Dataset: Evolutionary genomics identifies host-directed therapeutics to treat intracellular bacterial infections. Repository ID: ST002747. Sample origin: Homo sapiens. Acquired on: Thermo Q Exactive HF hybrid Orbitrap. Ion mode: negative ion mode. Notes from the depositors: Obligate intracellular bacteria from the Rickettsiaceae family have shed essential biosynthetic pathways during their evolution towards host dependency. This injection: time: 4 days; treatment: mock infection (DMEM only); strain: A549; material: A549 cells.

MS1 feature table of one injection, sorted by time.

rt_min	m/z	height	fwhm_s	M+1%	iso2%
11.81	581.5271	2.6e5	27	-	-
11.81	874.7074	2.1e5	23	-	-
11.82	919.7122	5.3e5	53	81	-
11.82	935.7304	5.2e5	59	-	-
11.82	675.3908	2.0e5	32	-	-
11.82	340.2120	1.8e5	16	-	-
11.83	933.7278	1.1e6	61	-	-
11.83	407.1874	4.3e5	55	-	-
11.83	301.7949	2.1e5	8	-	-
11.83	325.0167	1.8e5	7	-	-
11.85	1003.8353	4.2e5	5	54	-
11.85	976.8207	4.1e5	5	67	33
11.86	472.2404	3.9e5	53	-	-
11.86	975.8170	2.6e5	5	-	-
11.88	1028.8518	6.2e5	9	77	36
11.88	419.2394	2.1e5	45	-	-
11.89	633.3440	1.8e5	19	-	-
11.92	1105.8849	1.9e5	3	-	-
11.94	301.7901	2.4e5	6	-	-
11.94	1078.8644	2.0e5	4	-	-
11.94	1027.8475	2.2e5	5	-	-
11.95	1054.8674	5.0e5	7	-	-
11.95	368.2429	4.4e5	27	-	-
11.95	341.2229	1.8e5	18	-	-
11.96	367.2441	1.5e6	67	-	-
11.96	1080.8822	4.3e5	5	85	-
11.96	977.7637	2.4e5	11	-	-
11.96	369.2407	5.3e5	35	-	-
11.96	1106.8966	2.3e5	6	-	-
11.96	675.7036	1.8e5	3	-	-
11.97	383.1434	1.9e5	14	-	-
11.98	1003.8100	5.7e5	19	-	-
11.98	516.4063	3.3e5	31	-	-
11.99	379.2693	3.5e5	26	-	-
11.99	609.5583	2.8e5	25	-	-
11.99	850.6360	2.3e5	17	-	-
11.99	369.1273	2.2e5	22	-	-
11.99	421.2031	2.1e5	28	-	-
11.99	1132.9118	1.9e5	3	-	-
11.99	879.6080	1.9e5	19	-	-
11.99	988.7958	3.3e5	13	52	-
11.99	993.6944	2.2e5	19	-	-
11.99	1107.9001	2.1e5	7	-	-
11.99	337.3113	2.0e5	13	-	-
11.99	1036.8551	1.9e5	3	-	-
12.00	934.7302	9.1e5	62	-	-
12.00	705.5529	4.6e5	24	45	-
12.00	805.6247	4.6e5	21	57	-
12.00	821.6437	3.7e5	19	-	-
12.00	942.7853	3.3e5	15	45	-
12.00	1092.8595	2.4e5	13	-	-
12.01	519.4063	6.8e5	58	-	-
12.01	623.5741	5.6e5	38	55	-
12.01	226.0540	5.1e5	378	-	-
12.01	849.6332	3.8e5	17	-	-
12.01	405.3040	3.3e5	29	-	-
12.01	394.2878	2.7e5	9	-	-
12.01	1180.8640	2.3e5	10	77	-
12.01	366.2707	1.9e5	24	-	-
12.02	978.8357	2.6e5	4	83	-
12.02	977.8325	2.6e5	4	-	-
12.02	1013.8776	2.2e5	3	88	-
12.02	1004.8547	1.2e6	4	70	33
12.02	331.2674	7.2e5	119	-	-
12.02	777.5936	6.8e5	21	64	33
12.02	1003.8516	4.7e5	3	-	-
12.02	381.3738	4.4e5	42	-	-
12.02	351.2517	3.4e5	17	-	-
12.02	493.3590	3.0e5	33	-	-
12.02	672.4166	2.4e5	24	-	-
12.02	680.5560	2.3e5	38	-	-
12.02	622.4779	2.2e5	29	-	-
12.02	951.6471	2.0e5	20	-	-
12.02	446.3570	1.8e5	4	-	-
12.03	1001.8073	1.6e6	19	81	-
12.03	1031.8712	1.5e6	4	32	10
12.03	619.4624	4.4e5	19	-	-
12.03	987.7922	4.2e5	10	-	-
12.03	527.4475	4.0e5	45	-	-
12.03	941.7826	3.6e5	15	-	-
12.03	403.3067	3.2e5	39	-	-
12.03	605.4466	1.9e5	7	-	-
12.03	391.3185	1.9e5	3	-	-
12.04	1056.8802	1.2e6	7	70	-
12.04	393.2953	6.1e5	102	-	-
12.04	588.5112	2.0e5	27	-	-
12.04	577.4150	3.2e5	16	-	-
12.05	819.6407	1.2e6	23	-	-
12.05	228.0697	4.1e5	283	-	-
12.05	445.3539	3.8e5	32	-	-
12.05	759.6181	3.0e5	15	57	-
12.05	520.4094	2.8e5	39	-	-
12.05	831.6580	2.5e5	17	-	-
12.05	607.4587	2.1e5	16	-	-
12.05	978.7665	2.1e5	12	-	-
12.06	892.6830	8.3e5	21	-	-
12.06	1083.9001	3.9e5	5	-	-
12.06	586.3277	2.4e5	26	-	-
12.06	425.3639	2.1e5	46	-	-
12.07	595.5427	5.2e5	39	48	-
12.07	243.8991	5.6e5	25	-	-
12.07	1044.8817	3.2e5	3	55	-
12.07	1108.9129	3.1e5	5	82	-
12.08	1082.8980	5.0e5	5	-	-
12.08	1018.8681	2.5e5	3	82	-
12.08	822.6140	2.2e5	12	-	-
12.08	1005.7850	2.1e5	9	-	-
12.08	968.6705	1.9e5	6	-	-
12.08	651.6058	1.8e5	29	-	-
12.09	1133.9072	5.9e5	13	-	-
12.09	1120.8830	2.4e5	20	-	-
12.09	891.6805	1.2e6	24	-	-
12.09	820.6434	9.1e5	20	-	-
12.09	507.3752	8.3e5	34	33	-
12.09	1134.9098	7.2e5	11	52	-
12.09	1038.8701	2.7e5	3	69	-
12.09	1224.9167	2.4e5	10	-	-
12.09	763.5781	2.3e5	16	-	-
12.09	528.4507	1.8e5	29	-	-
12.10	1064.8880	5.3e5	3	87	-
12.10	301.7895	3.7e5	5	-	-
12.10	269.2124	3.4e5	73	-	-
12.10	620.4646	2.1e5	5	-	-
12.10	665.5372	1.9e5	46	-	-
12.10	1037.8673	1.8e5	4	-	-
12.11	394.2630	9.6e5	61	25	-
12.11	531.4696	7.7e5	44	-	-
12.11	1031.8808	6.6e5	4	-	-
12.11	283.2568	2.5e5	28	-	-
12.11	637.5056	2.1e5	30	-	-
12.12	893.6827	4.3e5	22	-	-
12.12	1005.8641	4.3e5	3	-	-
12.12	223.9842	4.2e5	15	-	-
12.12	405.2679	3.1e5	43	-	-
12.12	1041.9070	2.8e5	3	60	-
12.12	223.0280	2.3e5	9	-	-
12.12	1015.8898	1.7e5	2	-	-
12.12	254.2206	6.6e5	76	-	-
12.12	423.4210	2.1e5	21	-	-
12.12	1029.8396	1.9e5	3	67	-
12.12	1282.9353	1.8e5	11	-	-
12.12	311.2228	1.8e5	5	-	-
12.12	268.1168	1.8e5	5	-	-
12.13	1032.8836	1.7e6	4	66	31
12.13	1084.9124	5.7e5	5	81	-
12.13	1006.8667	4.7e5	3	70	33
12.13	615.5399	4.3e5	27	49	-
12.13	271.2280	2.0e5	17	-	-
12.13	311.2058	1.9e5	23	-	-
12.14	1119.8906	4.4e5	10	-	-
12.14	443.2835	3.1e5	19	-	-
12.14	1015.8263	2.8e5	12	50	-
12.14	301.7938	2.6e5	3	-	-
12.14	832.6599	2.3e5	13	-	-
12.14	1163.8963	2.0e5	11	-	-
12.15	1222.9113	4.6e5	14	92	-
12.15	1110.9283	3.6e5	3	64	-
12.15	1076.8526	5.3e5	9	-	-
12.15	298.2468	1.8e5	42	-	-
12.15	1162.9544	1.8e5	2	-	-
12.16	1061.8352	3.1e5	11	57	-
12.16	1046.8986	2.7e5	2	-	-
12.16	533.4221	2.4e5	25	-	-
12.16	654.5405	2.3e5	52	-	-
12.16	1136.9445	2.1e5	2	64	-
12.16	1072.9143	2.0e5	3	61	-
12.17	1013.8202	5.3e5	12	90	-
12.17	1262.0102	3.7e5	4	99	49
12.17	1092.9182	2.9e5	4	81	-
12.17	652.5248	2.1e5	15	-	-
12.17	1296.9525	2.0e5	9	-	-
12.18	297.2434	7.1e5	56	-	-
12.18	1059.8316	6.9e5	12	90	-
12.18	395.3893	5.2e5	35	38	-
12.18	1091.8508	2.5e5	9	-	-
12.18	1164.8998	2.0e5	15	-	-
12.18	383.3168	1.9e5	11	-	-
12.18	1077.8406	1.8e5	9	52	-
12.18	383.1435	1.8e5	10	-	-
12.18	1040.8849	1.8e5	6	104	-
12.19	419.3200	1.5e6	58	-	-
12.19	279.2330	1.3e6	122	-	-
12.19	367.3581	8.8e5	49	-	-
12.19	1086.9283	8.2e5	4	91	-
12.19	236.1051	8.2e5	49	16	-
12.19	241.2171	7.1e5	38	25	-
12.19	337.2055	4.5e5	34	-	-
12.19	309.2799	4.4e5	37	-	-
12.19	1066.9029	4.3e5	3	85	-
12.19	1104.8812	3.5e5	13	39	-
12.19	235.1211	3.0e5	24	-	-
12.19	625.5057	2.5e5	61	-	-
12.19	245.8946	2.4e5	22	-	-
12.19	411.3480	1.8e5	23	-	-
12.20	1060.9136	1.4e6	3	76	27
12.20	352.2130	9.6e5	46	-	-
12.20	267.2330	6.1e5	41	-	-
12.20	621.4747	4.7e5	45	-	-
12.20	311.2955	4.1e5	22	-	-
12.20	1112.9440	3.7e5	4	96	-
